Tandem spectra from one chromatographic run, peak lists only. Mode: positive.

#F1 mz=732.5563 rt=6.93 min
732.5641 999
591.5343 704
184.0729 139
570.5722 12

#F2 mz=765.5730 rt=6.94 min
765.5618 999
388.2930 168
387.2904 126
624.5421 88
378.2780 67
379.2816 55
580.5417 34
511.3028 12
361.2751 11
747.5492 10

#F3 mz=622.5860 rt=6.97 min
622.5916 999
59.0651 134
546.5151 99
510.1871 60
509.1675 48
509.1914 36
587.5016 26
557.2595 25
546.4937 25
566.2428 13

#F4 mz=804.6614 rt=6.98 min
746.6052 999
804.6553 170
184.0732 121
663.5668 12

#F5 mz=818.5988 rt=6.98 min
818.5994 999
633.5800 539
760.5828 111
184.0729 83
759.5240 25
677.5448 18
635.5350 6

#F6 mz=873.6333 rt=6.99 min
657.5801 999
815.6214 425
856.6080 180
814.6249 76
786.6017 44
184.0730 38
772.6007 11
772.6371 10

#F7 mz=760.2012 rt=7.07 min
184.0725 999
185.0761 45
619.5540 35
124.9990 29

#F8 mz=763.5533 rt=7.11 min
184.0715 999
185.0745 441
761.1539 97
124.9991 61
86.0972 23

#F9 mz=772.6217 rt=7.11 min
631.5544 999
184.0715 322
630.5519 154
629.5478 104

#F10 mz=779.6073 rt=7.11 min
390.3024 999
389.3032 671
638.5573 579
391.2789 312
416.3231 209
415.3191 153
761.5621 71
513.3132 69
364.2593 66
365.2627 53

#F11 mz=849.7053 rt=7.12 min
762.5984 999
633.5801 971
791.6234 874
184.0716 419
832.6041 159
790.6227 130
185.0755 67
838.6384 55
186.0762 23
734.6162 21

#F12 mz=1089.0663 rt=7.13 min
537.5326 999
534.5269 275
1089.0635 264
552.5338 169
788.6140 119
762.6086 95
789.6281 81
537.3903 67
282.2660 52
299.3006 50

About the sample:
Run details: run type: pooled QC
Dataset: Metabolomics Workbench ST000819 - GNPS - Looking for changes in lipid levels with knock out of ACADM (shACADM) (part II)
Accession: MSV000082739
